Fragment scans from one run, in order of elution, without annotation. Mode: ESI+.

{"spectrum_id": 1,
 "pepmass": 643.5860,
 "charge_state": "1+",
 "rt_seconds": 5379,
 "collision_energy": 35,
 "peak_list": [[269.287, 1981], [280.064, 2339], [323.396, 2023], [327.051, 1674], [339.159, 3210], [381.300, 1674], [439.419, 1941], [459.360, 2124], [507.382, 2249], [561.913, 2476], [569.381, 6699], [599.439, 2603], [607.856, 2351], [625.483, 10000]]}

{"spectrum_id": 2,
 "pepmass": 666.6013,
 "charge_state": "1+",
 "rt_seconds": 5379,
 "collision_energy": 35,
 "peak_list": [[287.265, 942], [310.238, 1223], [311.357, 1097], [313.099, 947], [349.397, 923], [350.011, 921], [386.082, 1087], [409.187, 969], [534.297, 1224], [603.410, 1001], [609.699, 1172], [620.177, 1139], [648.392, 10000], [649.420, 3518]]}

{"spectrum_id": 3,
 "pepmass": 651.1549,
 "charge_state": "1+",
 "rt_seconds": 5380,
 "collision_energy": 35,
 "peak_list": [[271.027, 10000], [433.114, 594], [475.208, 451], [519.156, 6807], [565.069, 540], [632.684, 591]]}

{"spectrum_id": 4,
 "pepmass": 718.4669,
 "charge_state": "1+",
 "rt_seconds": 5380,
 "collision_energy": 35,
 "peak_list": [[203.982, 2113], [270.825, 2103], [425.320, 1910], [491.467, 2859], [514.406, 2876], [517.305, 2134], [549.262, 1848], [576.003, 3279], [584.495, 2366], [614.512, 2698], [658.336, 1857], [659.474, 1744], [700.476, 10000], [701.668, 2542]]}

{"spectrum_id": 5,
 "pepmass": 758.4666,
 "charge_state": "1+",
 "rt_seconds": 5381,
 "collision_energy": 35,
 "peak_list": [[307.330, 1193], [315.218, 1243], [381.210, 1287], [461.325, 4919], [462.367, 10000], [467.414, 1070], [529.299, 2073], [530.329, 3926], [537.544, 1499], [545.553, 1218], [548.505, 1527], [559.316, 1725], [606.151, 5908], [699.613, 2800]]}

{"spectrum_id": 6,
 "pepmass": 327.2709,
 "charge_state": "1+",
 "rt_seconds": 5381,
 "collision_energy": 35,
 "peak_list": [[136.948, 427], [174.965, 451], [176.781, 627], [181.199, 417], [215.226, 526], [239.201, 393], [251.029, 1143], [252.975, 2122], [255.210, 961], [269.176, 596], [283.300, 541], [293.347, 508], [301.341, 563], [311.234, 10000]]}

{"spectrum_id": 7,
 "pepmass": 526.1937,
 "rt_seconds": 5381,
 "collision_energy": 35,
 "peak_list": [[181.145, 2112], [220.928, 2311], [256.206, 2100], [341.085, 2576], [354.413, 4248], [365.054, 2371], [383.415, 2168], [405.273, 3345], [421.832, 2170], [423.517, 2378], [437.474, 2427], [493.761, 2444], [507.438, 10000], [508.433, 6108]]}

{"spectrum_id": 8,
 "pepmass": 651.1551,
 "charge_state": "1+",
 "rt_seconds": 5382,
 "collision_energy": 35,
 "peak_list": [[271.055, 10000], [433.146, 661], [519.108, 6147], [565.009, 578], [632.419, 316]]}

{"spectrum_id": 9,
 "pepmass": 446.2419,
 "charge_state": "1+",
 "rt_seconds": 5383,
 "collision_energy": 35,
 "peak_list": [[185.135, 4380], [191.221, 3909], [192.118, 3501], [222.849, 6299], [281.225, 7036], [367.421, 4390], [383.333, 10000], [397.117, 4705], [400.090, 5107], [407.057, 7549], [411.330, 6479], [414.395, 6353], [428.321, 9258], [429.204, 3855]]}

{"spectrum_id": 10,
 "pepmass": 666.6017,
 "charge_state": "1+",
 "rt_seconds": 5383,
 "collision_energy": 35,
 "peak_list": [[311.706, 2244], [426.464, 2795], [477.364, 2031], [502.612, 1945], [533.753, 2002], [553.347, 1978], [563.482, 3193], [606.358, 3132], [607.360, 2844], [630.193, 5645], [638.187, 2089], [647.956, 4692], [648.571, 10000], [649.494, 4260]]}

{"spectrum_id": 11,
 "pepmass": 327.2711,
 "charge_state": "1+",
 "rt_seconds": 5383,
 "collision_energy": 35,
 "peak_list": [[137.112, 425], [145.087, 366], [156.988, 319], [171.133, 359], [174.936, 485], [251.035, 1127], [252.865, 1346], [255.057, 829], [283.038, 388], [293.225, 507], [297.197, 1136], [311.124, 10000]]}

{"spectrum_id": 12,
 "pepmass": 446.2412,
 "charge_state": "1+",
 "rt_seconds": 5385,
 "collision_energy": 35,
 "peak_list": [[242.160, 1832], [260.284, 1383], [261.032, 1458], [285.022, 1337], [315.178, 1848], [338.825, 4277], [372.137, 1528], [372.991, 1525], [383.014, 3909], [386.194, 1670], [387.458, 4211], [398.473, 1356], [428.192, 10000], [429.410, 6787]]}

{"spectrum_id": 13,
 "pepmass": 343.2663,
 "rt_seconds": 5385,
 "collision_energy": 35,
 "peak_list": [[108.920, 314], [123.146, 348], [247.275, 372], [301.228, 460], [307.245, 568], [325.207, 10000]]}

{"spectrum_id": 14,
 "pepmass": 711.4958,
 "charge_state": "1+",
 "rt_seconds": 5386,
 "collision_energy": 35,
 "peak_list": [[455.297, 336], [543.594, 371], [599.545, 10000], [693.414, 926]]}

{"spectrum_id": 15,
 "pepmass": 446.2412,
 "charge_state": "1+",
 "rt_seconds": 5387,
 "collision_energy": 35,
 "peak_list": [[151.069, 5049], [193.231, 9229], [255.321, 3613], [305.273, 4553], [339.074, 7700], [354.226, 5742], [355.991, 5991], [357.261, 3855], [369.261, 4861], [399.810, 7324], [427.495, 4229], [429.766, 10000], [430.493, 5078], [436.736, 6182]]}

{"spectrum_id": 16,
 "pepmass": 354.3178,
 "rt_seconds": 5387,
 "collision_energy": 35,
 "peak_list": [[295.251, 687], [313.194, 10000], [326.358, 418], [330.908, 3772], [336.252, 6392]]}

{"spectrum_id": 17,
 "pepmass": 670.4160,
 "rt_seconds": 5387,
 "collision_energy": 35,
 "peak_list": [[219.110, 1482], [313.351, 7119], [349.248, 1946], [381.349, 2432], [398.994, 1580], [436.263, 1541], [453.479, 1766], [473.458, 3235], [511.362, 3254], [529.349, 8823], [617.277, 1847], [634.479, 1975], [652.149, 10000], [653.260, 1558]]}

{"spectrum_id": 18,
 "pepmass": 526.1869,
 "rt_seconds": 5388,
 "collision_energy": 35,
 "peak_list": [[184.014, 3252], [237.161, 1970], [331.350, 3721], [338.406, 4121], [355.255, 2661], [360.350, 2347], [396.248, 2964], [431.235, 2952], [435.379, 3079], [463.275, 2245], [468.329, 4456], [507.449, 10000], [508.311, 5156], [509.397, 8438]]}

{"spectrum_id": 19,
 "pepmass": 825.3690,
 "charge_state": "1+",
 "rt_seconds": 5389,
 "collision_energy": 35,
 "peak_list": [[271.024, 10000], [675.422, 1105], [693.242, 7041], [807.394, 349]]}

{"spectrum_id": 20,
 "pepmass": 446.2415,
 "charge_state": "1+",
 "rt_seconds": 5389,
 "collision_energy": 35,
 "peak_list": [[177.122, 1371], [263.175, 2036], [299.180, 1584], [335.109, 2472], [359.363, 1704], [373.353, 1460], [377.378, 1713], [385.230, 3062], [387.178, 3201], [389.316, 7139], [401.373, 1769], [412.425, 1453], [429.382, 10000], [430.192, 1830]]}

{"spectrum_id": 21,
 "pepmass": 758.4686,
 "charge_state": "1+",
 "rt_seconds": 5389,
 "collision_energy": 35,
 "peak_list": [[443.206, 1537], [444.363, 2457], [461.421, 3188], [462.394, 10000], [480.334, 2026], [527.110, 2123], [530.349, 3171], [606.593, 3425], [627.114, 2255], [653.276, 1404], [699.474, 1627], [713.601, 1509], [737.873, 1625], [741.576, 1685]]}

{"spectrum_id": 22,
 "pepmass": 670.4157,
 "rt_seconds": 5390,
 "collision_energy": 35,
 "peak_list": [[313.276, 6147], [325.011, 2192], [341.152, 3098], [441.516, 2396], [453.309, 4211], [473.293, 7905], [491.425, 2488], [529.284, 10000], [534.601, 2507], [596.359, 1771], [611.755, 2008], [626.644, 1772], [651.665, 4290], [652.587, 5586]]}

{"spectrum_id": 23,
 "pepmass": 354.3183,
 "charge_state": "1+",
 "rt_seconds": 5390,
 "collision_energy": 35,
 "peak_list": [[129.054, 306], [295.236, 550], [313.242, 10000], [331.017, 4036], [336.285, 6113]]}

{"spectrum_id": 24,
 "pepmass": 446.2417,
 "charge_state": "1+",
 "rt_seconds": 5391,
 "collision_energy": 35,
 "peak_list": [[275.054, 588], [299.224, 850], [337.038, 654], [349.053, 508], [363.203, 880], [373.220, 1593], [380.277, 1125], [389.353, 2517], [397.983, 855], [400.718, 1243], [401.494, 1713], [413.017, 912], [429.298, 10000], [431.280, 661]]}

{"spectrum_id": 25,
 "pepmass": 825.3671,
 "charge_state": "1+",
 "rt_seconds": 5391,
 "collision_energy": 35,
 "peak_list": [[271.115, 10000], [693.353, 6196]]}

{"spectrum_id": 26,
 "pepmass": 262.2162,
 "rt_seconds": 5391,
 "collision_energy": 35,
 "peak_list": [[104.939, 5537], [121.971, 10000]]}

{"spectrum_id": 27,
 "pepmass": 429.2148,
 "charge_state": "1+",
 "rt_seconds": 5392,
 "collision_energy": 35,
 "peak_list": [[229.126, 1437], [237.160, 2369], [301.082, 1368], [341.115, 10000], [343.317, 1494], [355.086, 1884], [365.181, 1782], [367.291, 1537], [371.281, 2365], [378.964, 2976], [383.245, 8320], [397.136, 1718], [411.348, 6152], [412.216, 2976]]}

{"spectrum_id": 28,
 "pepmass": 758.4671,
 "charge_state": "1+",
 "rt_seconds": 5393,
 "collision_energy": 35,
 "peak_list": [[369.390, 541], [414.696, 457], [419.802, 464], [437.524, 474], [443.220, 2263], [461.315, 10000], [479.359, 1492], [511.230, 958], [529.342, 2937], [543.434, 654], [547.293, 1240], [605.101, 1399], [726.691, 459], [740.267, 1093]]}

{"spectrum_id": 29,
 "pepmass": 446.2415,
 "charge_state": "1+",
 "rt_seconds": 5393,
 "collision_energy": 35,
 "peak_list": [[227.089, 1232], [259.057, 1016], [300.799, 1412], [333.040, 1037], [339.856, 1072], [347.346, 1514], [350.299, 2766], [369.359, 1400], [388.469, 997], [401.191, 1310], [403.468, 1016], [419.382, 1060], [429.335, 10000], [430.219, 2612]]}

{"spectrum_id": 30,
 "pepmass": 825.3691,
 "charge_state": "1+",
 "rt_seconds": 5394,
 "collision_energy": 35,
 "peak_list": [[271.032, 10000], [675.273, 635], [693.255, 7290], [807.431, 367]]}

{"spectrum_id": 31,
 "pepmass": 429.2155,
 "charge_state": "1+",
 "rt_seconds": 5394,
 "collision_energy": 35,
 "peak_list": [[255.228, 1868], [281.059, 1525], [285.204, 1283], [318.990, 1433], [337.210, 2498], [339.267, 2373], [341.149, 6133], [365.370, 1692], [369.230, 1769], [383.250, 10000], [388.423, 1536], [397.075, 2751], [410.413, 4167], [411.312, 8599]]}

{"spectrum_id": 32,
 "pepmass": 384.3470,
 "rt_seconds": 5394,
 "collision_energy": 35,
 "peak_list": [[149.148, 663], [156.034, 691], [209.086, 597], [238.155, 1044], [245.209, 672], [266.020, 819], [296.364, 838], [338.350, 10000], [339.337, 928], [342.402, 684], [348.185, 923], [354.071, 678], [366.279, 8950], [367.315, 704]]}

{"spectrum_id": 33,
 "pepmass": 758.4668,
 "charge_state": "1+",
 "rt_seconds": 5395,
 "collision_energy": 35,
 "peak_list": [[229.095, 486], [281.078, 562], [307.202, 1279], [351.423, 617], [387.376, 723], [428.509, 513], [455.665, 598], [461.409, 10000], [479.437, 1709], [529.422, 3401], [547.293, 997], [605.286, 724], [722.053, 551], [740.157, 2734]]}

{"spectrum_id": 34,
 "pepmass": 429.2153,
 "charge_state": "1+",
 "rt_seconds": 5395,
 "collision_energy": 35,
 "peak_list": [[148.869, 1212], [211.171, 1229], [249.285, 998], [279.150, 1285], [284.900, 1417], [318.890, 1301], [337.299, 1177], [341.093, 3528], [355.132, 2205], [364.855, 991], [379.134, 1582], [382.700, 1794], [383.302, 5347], [411.229, 10000]]}

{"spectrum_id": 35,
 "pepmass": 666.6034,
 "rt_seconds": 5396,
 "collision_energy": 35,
 "peak_list": [[251.224, 1328], [351.341, 1830], [480.230, 1624], [508.534, 1592], [520.540, 1655], [578.210, 1971], [606.426, 2372], [608.513, 1321], [610.196, 1519], [624.969, 1588], [630.333, 2249], [648.118, 10000], [648.746, 5869], [649.381, 2793]]}

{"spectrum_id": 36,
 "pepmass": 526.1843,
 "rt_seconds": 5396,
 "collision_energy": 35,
 "peak_list": [[321.221, 1174], [373.375, 1127], [379.197, 831], [383.114, 1002], [384.728, 1466], [407.227, 1864], [410.444, 923], [413.379, 966], [452.483, 986], [460.544, 894], [465.336, 1458], [507.410, 10000], [508.390, 2520], [509.295, 1832]]}

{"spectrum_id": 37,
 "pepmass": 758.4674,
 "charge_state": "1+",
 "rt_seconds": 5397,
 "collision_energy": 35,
 "peak_list": [[281.162, 1245], [307.357, 1187], [315.027, 552], [321.211, 603], [369.146, 640], [443.451, 1646], [461.354, 10000], [479.143, 1833], [488.039, 724], [511.474, 1377], [529.392, 2245], [547.401, 2742], [605.476, 1740], [628.433, 522]]}

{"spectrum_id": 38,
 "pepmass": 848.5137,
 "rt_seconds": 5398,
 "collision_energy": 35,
 "peak_list": [[355.220, 337], [373.062, 1116], [375.136, 366], [397.060, 522], [549.108, 453], [593.243, 695], [611.415, 579], [637.086, 451], [639.018, 458], [727.155, 2054], [743.095, 723], [787.623, 699], [830.618, 1582], [831.310, 10000]]}

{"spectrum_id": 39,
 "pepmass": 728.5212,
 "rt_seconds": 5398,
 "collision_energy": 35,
 "peak_list": [[315.249, 1714], [346.276, 1541], [502.345, 1526], [531.402, 3584], [546.453, 1686], [570.102, 1497], [599.556, 10000], [635.025, 2773], [640.577, 1508], [654.557, 2404], [692.683, 1879], [695.387, 2571], [698.434, 1934], [710.774, 8994]]}

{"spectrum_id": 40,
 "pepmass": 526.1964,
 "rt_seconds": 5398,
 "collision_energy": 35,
 "peak_list": [[251.171, 1951], [333.086, 1525], [351.416, 2852], [353.206, 1346], [358.329, 1479], [407.207, 2063], [423.384, 1348], [465.152, 1628], [473.366, 1810], [495.375, 1133], [498.435, 1689], [506.950, 4602], [507.924, 10000], [509.656, 1198]]}

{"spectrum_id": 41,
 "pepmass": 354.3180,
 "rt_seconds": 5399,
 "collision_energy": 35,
 "peak_list": [[295.264, 556], [313.211, 10000], [326.253, 562], [331.047, 3562], [336.303, 7095], [337.329, 414]]}

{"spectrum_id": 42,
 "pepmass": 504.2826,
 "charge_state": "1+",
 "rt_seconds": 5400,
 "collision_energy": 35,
 "peak_list": [[290.755, 1591], [380.861, 2245], [395.125, 1473], [397.019, 10000], [416.286, 2317], [425.329, 1952], [445.307, 3367], [455.197, 1412], [467.688, 3811], [468.839, 2842], [484.327, 1488], [485.374, 2239], [486.453, 6963], [487.275, 2878]]}

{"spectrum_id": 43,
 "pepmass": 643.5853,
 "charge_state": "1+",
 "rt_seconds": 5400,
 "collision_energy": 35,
 "peak_list": [[294.833, 3557], [309.269, 2251], [325.232, 3284], [339.229, 3447], [365.286, 2561], [370.888, 2739], [409.161, 3257], [413.475, 2634], [487.197, 3040], [529.621, 3354], [581.607, 3018], [599.604, 3838], [607.760, 3005], [625.285, 10000]]}

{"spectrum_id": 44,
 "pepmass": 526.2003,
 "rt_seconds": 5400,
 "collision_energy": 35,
 "peak_list": [[251.155, 1387], [252.056, 1489], [263.003, 1682], [276.218, 1256], [324.026, 1329], [351.394, 1202], [379.367, 1509], [449.213, 2172], [452.219, 1571], [465.866, 1257], [481.465, 1279], [507.301, 7832], [508.180, 10000], [509.053, 2167]]}

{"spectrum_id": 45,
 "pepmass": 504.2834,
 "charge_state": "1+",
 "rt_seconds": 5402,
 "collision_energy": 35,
 "peak_list": [[196.891, 583], [206.971, 829], [251.129, 1270], [270.928, 608], [338.858, 794], [397.173, 10000], [445.347, 1168], [458.479, 475], [460.331, 830], [468.689, 3257], [472.446, 520], [486.078, 3535], [486.689, 2852], [487.333, 1342]]}

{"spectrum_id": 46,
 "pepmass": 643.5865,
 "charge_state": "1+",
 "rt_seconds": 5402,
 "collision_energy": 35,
 "peak_list": [[309.295, 3887], [393.841, 1564], [407.461, 1995], [410.011, 1755], [430.091, 1931], [538.030, 1600], [548.278, 1754], [583.376, 2644], [607.679, 3142], [608.454, 2639], [611.412, 4590], [625.345, 10000], [626.395, 3040], [628.509, 1909]]}

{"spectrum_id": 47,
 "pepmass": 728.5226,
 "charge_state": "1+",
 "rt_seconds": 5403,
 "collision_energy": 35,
 "peak_list": [[337.294, 2979], [494.605, 2294], [496.315, 2125], [538.188, 1647], [555.319, 1482], [598.655, 3125], [599.528, 10000], [669.534, 1528], [682.715, 2510], [687.496, 2074], [691.687, 3037], [693.352, 2196], [710.625, 6562], [711.352, 2151]]}

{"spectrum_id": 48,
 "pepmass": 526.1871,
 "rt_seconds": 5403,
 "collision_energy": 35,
 "peak_list": [[183.830, 1785], [210.016, 1128], [277.060, 1312], [280.261, 1462], [291.988, 2294], [295.289, 1996], [300.262, 1370], [305.244, 1214], [407.094, 3652], [463.374, 1838], [494.348, 2244], [507.442, 9233], [508.474, 10000], [509.205, 2010]]}

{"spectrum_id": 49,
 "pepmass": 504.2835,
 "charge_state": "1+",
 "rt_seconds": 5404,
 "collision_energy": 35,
 "peak_list": [[250.783, 950], [252.985, 552], [279.283, 643], [289.277, 789], [294.895, 1087], [339.363, 696], [369.215, 618], [397.143, 10000], [402.373, 683], [417.123, 564], [445.087, 1697], [458.681, 1022], [468.661, 5923], [487.400, 707]]}

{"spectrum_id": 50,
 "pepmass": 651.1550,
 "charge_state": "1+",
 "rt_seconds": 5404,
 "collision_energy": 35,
 "peak_list": [[271.027, 10000], [433.102, 584], [519.104, 6338], [565.119, 668]]}

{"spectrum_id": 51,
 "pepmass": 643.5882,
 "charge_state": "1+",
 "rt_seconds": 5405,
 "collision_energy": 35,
 "peak_list": [[259.056, 3140], [351.041, 3025], [447.281, 2551], [479.134, 2810], [491.144, 2352], [513.361, 2925], [530.394, 2451], [593.734, 2260], [599.253, 3936], [607.442, 3845], [611.409, 2493], [612.779, 3279], [625.370, 10000], [626.501, 3479]]}

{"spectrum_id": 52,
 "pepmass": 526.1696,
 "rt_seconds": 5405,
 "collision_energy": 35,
 "peak_list": [[337.111, 3877], [360.309, 3855], [381.376, 7305], [407.114, 2213], [451.893, 5654], [453.206, 2341], [461.972, 2498], [466.527, 2178], [477.290, 4937], [505.699, 2634], [506.670, 3298], [507.461, 5957], [508.407, 10000], [509.127, 2561]]}

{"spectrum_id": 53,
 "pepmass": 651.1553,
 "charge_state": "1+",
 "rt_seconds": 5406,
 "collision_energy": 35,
 "peak_list": [[271.160, 10000], [433.099, 712], [475.138, 411], [519.173, 5903], [565.101, 622]]}

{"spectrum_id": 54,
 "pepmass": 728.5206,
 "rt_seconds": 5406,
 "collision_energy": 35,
 "peak_list": [[377.934, 2111], [454.467, 2498], [516.440, 2896], [519.303, 2469], [531.206, 3159], [559.272, 2318], [598.109, 1877], [598.870, 3870], [599.481, 8950], [647.080, 2323], [682.500, 3279], [692.664, 2646], [709.960, 4272], [711.214, 10000]]}

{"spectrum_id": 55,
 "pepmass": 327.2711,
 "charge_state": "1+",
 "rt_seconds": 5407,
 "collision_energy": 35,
 "peak_list": [[202.129, 300], [215.170, 441], [237.199, 337], [249.224, 334], [250.858, 1229], [252.858, 2961], [255.180, 1166], [283.150, 350], [283.983, 414], [287.324, 366], [293.219, 830], [297.241, 985], [311.266, 10000]]}

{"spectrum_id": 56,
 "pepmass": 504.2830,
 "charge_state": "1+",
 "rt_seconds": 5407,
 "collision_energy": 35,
 "peak_list": [[299.220, 1449], [301.260, 765], [375.231, 1725], [381.205, 1243], [398.083, 2747], [417.359, 1698], [431.312, 2341], [443.333, 2852], [445.408, 823], [447.282, 1600], [459.400, 825], [469.698, 1749], [487.356, 10000], [488.310, 795]]}

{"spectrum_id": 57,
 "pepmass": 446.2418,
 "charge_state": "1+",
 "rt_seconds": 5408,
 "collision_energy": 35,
 "peak_list": [[192.222, 1165], [210.153, 1019], [211.896, 693], [311.120, 975], [338.699, 1207], [389.227, 732], [400.125, 1890], [402.706, 1017], [410.070, 1779], [411.240, 1493], [427.336, 703], [428.475, 10000], [429.288, 5850], [430.185, 2094]]}

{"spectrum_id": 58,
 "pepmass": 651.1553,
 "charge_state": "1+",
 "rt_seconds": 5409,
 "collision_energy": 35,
 "peak_list": [[271.138, 10000], [433.182, 363], [519.081, 6846], [565.080, 407], [633.417, 325]]}

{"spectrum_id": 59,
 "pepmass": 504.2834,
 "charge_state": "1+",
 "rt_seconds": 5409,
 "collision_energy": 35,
 "peak_list": [[261.088, 887], [301.057, 2710], [347.367, 769], [357.413, 818], [387.448, 997], [391.175, 797], [396.981, 670], [398.077, 3335], [417.037, 1744], [431.385, 2029], [447.414, 3794], [469.099, 1049], [470.077, 1538], [487.473, 10000]]}

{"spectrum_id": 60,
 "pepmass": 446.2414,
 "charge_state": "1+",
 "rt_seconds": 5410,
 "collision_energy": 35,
 "peak_list": [[177.069, 1234], [193.028, 1072], [261.202, 1361], [286.206, 1289], [296.158, 2369], [321.309, 1318], [325.369, 1118], [390.460, 1287], [397.161, 3130], [401.233, 2225], [404.350, 2227], [418.259, 2074], [428.386, 10000], [429.283, 1620]]}

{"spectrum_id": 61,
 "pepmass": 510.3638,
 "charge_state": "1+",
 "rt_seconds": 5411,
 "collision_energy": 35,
 "peak_list": [[245.145, 2915], [375.454, 1860], [412.375, 1875], [419.202, 4326], [420.275, 10000], [421.490, 4746], [448.070, 2656], [450.214, 4280], [451.261, 3750], [454.107, 2462], [464.199, 5576], [475.906, 1958], [492.285, 8848], [493.395, 2483]]}

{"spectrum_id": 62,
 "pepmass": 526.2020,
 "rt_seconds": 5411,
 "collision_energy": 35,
 "peak_list": [[307.313, 2456], [326.858, 2272], [352.246, 2563], [353.165, 3396], [368.865, 2593], [371.270, 1846], [396.949, 2407], [419.317, 2039], [431.303, 3762], [465.535, 3245], [489.143, 2083], [507.215, 10000], [508.376, 4282], [509.213, 5625]]}

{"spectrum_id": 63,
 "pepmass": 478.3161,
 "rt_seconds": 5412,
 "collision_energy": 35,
 "peak_list": [[180.817, 474], [309.332, 571], [328.204, 1595], [338.237, 747], [345.134, 508], [390.778, 1080], [393.981, 640], [397.397, 615], [420.420, 1305], [433.318, 683], [434.418, 936], [451.385, 554], [460.486, 10000], [461.220, 2496]]}

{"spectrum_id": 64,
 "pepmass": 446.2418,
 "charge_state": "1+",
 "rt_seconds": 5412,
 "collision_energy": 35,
 "peak_list": [[138.998, 2316], [193.015, 2466], [281.033, 6226], [314.112, 3706], [344.971, 2058], [369.344, 2812], [373.421, 2546], [402.453, 1539], [409.152, 2240], [416.399, 4033], [427.504, 2091], [428.422, 10000], [429.325, 6270], [437.018, 1671]]}

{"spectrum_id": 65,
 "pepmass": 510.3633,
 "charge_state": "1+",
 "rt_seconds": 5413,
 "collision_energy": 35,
 "peak_list": [[237.065, 3411], [342.084, 1873], [419.222, 2120], [420.354, 10000], [432.153, 3306], [448.188, 1708], [450.368, 6934], [451.310, 2218], [452.453, 4270], [461.071, 1924], [475.469, 1886], [492.529, 5659], [496.420, 2147], [501.517, 2213]]}

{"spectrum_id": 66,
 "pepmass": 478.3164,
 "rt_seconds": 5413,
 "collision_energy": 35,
 "peak_list": [[181.148, 1458], [246.211, 1293], [268.308, 1432], [297.160, 2896], [309.790, 1764], [328.182, 3655], [332.902, 1394], [404.378, 1875], [419.346, 1382], [420.309, 1230], [421.450, 2014], [431.438, 2542], [460.428, 10000], [461.147, 3682]]}

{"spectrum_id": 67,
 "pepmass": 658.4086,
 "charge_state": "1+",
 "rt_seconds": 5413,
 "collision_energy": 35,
 "peak_list": [[517.382, 10000], [640.456, 6245]]}

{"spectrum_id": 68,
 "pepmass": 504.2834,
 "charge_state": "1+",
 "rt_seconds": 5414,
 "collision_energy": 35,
 "peak_list": [[227.175, 841], [255.285, 795], [301.296, 982], [363.268, 655], [397.195, 923], [398.055, 2454], [407.376, 1528], [417.443, 1421], [431.320, 786], [445.329, 944], [447.114, 1652], [462.353, 633], [487.447, 10000], [488.218, 1052]]}

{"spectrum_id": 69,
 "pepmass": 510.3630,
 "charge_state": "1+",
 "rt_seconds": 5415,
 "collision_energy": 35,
 "peak_list": [[284.255, 1824], [293.974, 1617], [409.203, 1804], [419.489, 1685], [420.315, 10000], [428.703, 2380], [446.160, 1177], [453.240, 1735], [464.302, 1716], [479.743, 1625], [492.315, 5088], [493.390, 2468], [496.347, 1262], [501.482, 1691]]}

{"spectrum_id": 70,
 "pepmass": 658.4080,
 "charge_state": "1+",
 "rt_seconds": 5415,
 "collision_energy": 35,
 "peak_list": [[378.137, 333], [517.493, 10000], [640.459, 7808]]}

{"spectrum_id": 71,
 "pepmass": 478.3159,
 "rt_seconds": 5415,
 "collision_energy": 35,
 "peak_list": [[215.222, 1023], [231.249, 947], [260.192, 1020], [297.058, 1198], [328.007, 1229], [376.167, 941], [377.420, 1029], [420.054, 1881], [425.452, 933], [428.976, 1043], [435.499, 1440], [459.503, 3640], [460.512, 10000], [461.190, 3655]]}

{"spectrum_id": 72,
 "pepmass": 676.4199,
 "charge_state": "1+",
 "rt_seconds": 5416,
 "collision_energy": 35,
 "peak_list": [[363.039, 2817], [442.166, 3669], [443.039, 2961], [469.799, 3127], [561.589, 3442], [574.563, 4131], [582.685, 3359], [602.726, 8218], [615.567, 3691], [616.334, 6982], [630.492, 4697], [639.962, 4829], [658.112, 10000], [659.394, 7222]]}

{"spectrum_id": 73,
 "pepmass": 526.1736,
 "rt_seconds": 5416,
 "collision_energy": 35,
 "peak_list": [[249.272, 2825], [311.094, 1710], [321.354, 2223], [351.100, 3774], [398.133, 1855], [423.336, 2810], [437.313, 2380], [476.660, 1873], [480.144, 2107], [481.393, 1947], [490.554, 2957], [507.581, 10000], [508.482, 4861], [509.370, 2900]]}

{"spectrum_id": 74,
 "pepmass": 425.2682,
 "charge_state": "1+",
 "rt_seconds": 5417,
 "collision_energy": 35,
 "peak_list": [[253.044, 1925], [267.008, 2018], [269.058, 1863], [297.261, 2262], [309.140, 1854], [311.224, 2186], [325.341, 2284], [351.230, 2676], [363.315, 2539], [365.266, 5347], [367.215, 5215], [378.863, 4246], [389.387, 2084], [407.280, 10000]]}

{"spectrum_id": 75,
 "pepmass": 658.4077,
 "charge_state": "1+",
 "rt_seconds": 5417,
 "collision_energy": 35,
 "peak_list": [[517.384, 10000], [640.416, 7505]]}

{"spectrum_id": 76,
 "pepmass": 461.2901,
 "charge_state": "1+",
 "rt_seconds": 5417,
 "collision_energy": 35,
 "peak_list": [[192.978, 10000], [207.006, 8618], [209.052, 5293], [279.207, 2644], [297.250, 1108], [313.268, 1342], [369.270, 1353], [373.285, 1389], [387.113, 2186], [401.229, 1159], [403.428, 2920], [415.365, 1277], [442.841, 1807], [443.651, 5068]]}

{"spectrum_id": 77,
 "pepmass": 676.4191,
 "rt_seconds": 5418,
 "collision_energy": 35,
 "peak_list": [[281.198, 2355], [381.259, 2581], [408.083, 3687], [441.280, 2456], [461.324, 2303], [467.182, 3625], [484.376, 4333], [514.275, 2747], [544.313, 2445], [618.420, 6982], [619.443, 2356], [640.184, 6606], [657.321, 4895], [658.482, 10000]]}

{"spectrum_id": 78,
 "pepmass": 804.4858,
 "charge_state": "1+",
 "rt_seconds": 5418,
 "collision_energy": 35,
 "peak_list": [[309.271, 410], [373.231, 896], [544.858, 364], [682.809, 537], [683.483, 1083], [743.103, 919], [787.298, 10000]]}

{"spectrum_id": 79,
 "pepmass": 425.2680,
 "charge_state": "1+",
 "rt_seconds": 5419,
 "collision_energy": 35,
 "peak_list": [[224.962, 970], [253.035, 1411], [265.133, 1365], [295.209, 1448], [337.346, 1268], [351.173, 1188], [363.366, 936], [364.991, 1218], [367.277, 2289], [380.369, 1427], [389.365, 869], [396.171, 981], [406.345, 3528], [407.250, 10000]]}

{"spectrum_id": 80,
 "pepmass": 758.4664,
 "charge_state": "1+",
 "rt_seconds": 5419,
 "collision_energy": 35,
 "peak_list": [[229.268, 972], [307.290, 1776], [333.349, 1321], [363.402, 1311], [443.366, 2200], [461.467, 10000], [511.413, 2391], [529.374, 4734], [543.417, 922], [547.620, 2433], [561.510, 2710], [605.345, 1398], [705.201, 1148], [748.743, 1183]]}

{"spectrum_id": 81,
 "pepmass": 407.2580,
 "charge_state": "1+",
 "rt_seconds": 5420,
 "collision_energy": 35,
 "peak_list": [[209.223, 1959], [211.231, 2590], [235.153, 1887], [239.135, 7534], [275.105, 3513], [289.289, 1802], [298.245, 7017], [299.319, 3311], [301.211, 2441], [305.236, 1825], [307.119, 2365], [349.277, 2646], [360.439, 2827], [389.292, 10000]]}

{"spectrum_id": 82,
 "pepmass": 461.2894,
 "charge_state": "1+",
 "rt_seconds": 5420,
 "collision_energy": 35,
 "peak_list": [[193.026, 10000], [207.065, 8228], [209.102, 1774], [210.955, 1418], [225.056, 2159], [255.256, 2776], [279.102, 2466], [296.996, 2325], [317.290, 1438], [373.345, 2646], [403.161, 2306], [415.140, 1484], [443.213, 8667], [443.911, 1752]]}

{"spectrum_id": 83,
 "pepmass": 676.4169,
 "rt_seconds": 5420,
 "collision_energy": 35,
 "peak_list": [[352.999, 2822], [515.352, 6562], [516.365, 2815], [519.304, 3452], [525.178, 2632], [535.462, 2445], [616.139, 4590], [618.659, 5601], [630.063, 7808], [632.422, 2747], [640.418, 3870], [644.467, 2527], [658.211, 10000], [658.867, 2544]]}

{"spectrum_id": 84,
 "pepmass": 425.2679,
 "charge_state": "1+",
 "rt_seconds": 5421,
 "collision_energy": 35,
 "peak_list": [[191.120, 1382], [221.200, 1124], [237.195, 1327], [251.284, 1142], [305.323, 1191], [323.295, 1492], [349.340, 1229], [351.163, 2208], [365.202, 6660], [367.112, 3408], [377.221, 1509], [379.250, 1833], [389.432, 1550], [407.123, 10000]]}

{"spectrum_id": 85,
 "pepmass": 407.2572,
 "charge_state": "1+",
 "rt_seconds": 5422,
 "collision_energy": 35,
 "peak_list": [[181.076, 2800], [209.117, 2683], [211.209, 4951], [221.219, 3091], [239.188, 10000], [251.102, 2939], [275.124, 4150], [298.231, 8091], [301.289, 4053], [305.174, 3318], [307.251, 3875], [331.295, 4495], [349.243, 5425], [389.294, 9639]]}

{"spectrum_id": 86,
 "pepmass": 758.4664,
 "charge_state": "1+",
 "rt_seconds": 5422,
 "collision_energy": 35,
 "peak_list": [[265.108, 1010], [281.137, 2883], [335.083, 949], [387.358, 1957], [393.119, 1072], [461.420, 10000], [479.466, 1508], [503.171, 1055], [511.313, 1881], [529.434, 3079], [543.406, 1776], [561.405, 1032], [673.052, 1205], [740.759, 2252]]}

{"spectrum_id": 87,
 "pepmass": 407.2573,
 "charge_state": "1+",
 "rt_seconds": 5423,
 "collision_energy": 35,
 "peak_list": [[168.905, 2312], [195.006, 2401], [211.182, 5752], [221.132, 3257], [239.124, 6357], [247.111, 2693], [275.201, 4309], [297.730, 4268], [307.211, 3340], [331.302, 2402], [349.209, 3301], [365.412, 2563], [379.431, 2659], [389.376, 10000]]}

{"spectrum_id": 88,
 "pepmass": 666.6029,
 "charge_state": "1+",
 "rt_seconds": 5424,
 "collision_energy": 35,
 "peak_list": [[221.214, 1790], [345.363, 1744], [495.202, 1655], [538.785, 2208], [540.929, 1346], [546.623, 1490], [575.195, 1550], [606.168, 1311], [606.956, 1943], [617.184, 1643], [630.496, 1431], [631.315, 1768], [648.247, 10000], [649.272, 1321]]}

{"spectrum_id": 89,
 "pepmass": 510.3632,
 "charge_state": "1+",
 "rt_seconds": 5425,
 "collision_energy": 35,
 "peak_list": [[266.966, 2018], [307.278, 2316], [325.354, 2537], [337.236, 3992], [381.271, 1794], [383.394, 2737], [391.306, 1833], [397.215, 1982], [423.445, 3223], [451.199, 4661], [453.286, 3127], [465.244, 3245], [475.055, 3477], [493.448, 10000]]}

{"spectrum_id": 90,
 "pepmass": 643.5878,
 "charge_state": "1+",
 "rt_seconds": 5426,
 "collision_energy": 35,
 "peak_list": [[239.122, 3489], [347.085, 3257], [394.370, 5454], [435.280, 3481], [439.206, 5527], [455.316, 4888], [469.270, 4634], [481.360, 4739], [513.450, 4094], [555.570, 3728], [569.028, 4312], [585.532, 4929], [625.453, 10000], [626.307, 3560]]}

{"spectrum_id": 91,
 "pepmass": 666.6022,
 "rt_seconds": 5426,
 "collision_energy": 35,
 "peak_list": [[308.205, 850], [389.450, 703], [496.751, 718], [536.864, 817], [554.257, 1583], [606.393, 2239], [617.311, 685], [620.262, 1086], [630.362, 1571], [631.505, 1398], [633.279, 700], [647.805, 1388], [648.427, 10000], [649.458, 850]]}

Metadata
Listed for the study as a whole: Petroselinum crispum, blank sample
Instrument: LTQ-FT (Thermo Fisher Scientific)
Sample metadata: cultivar: Paramount; treatment: greenhouse grown; organism: Petroselinum crispum; tissue: shoot
Study: LC-MS analysis of parsley
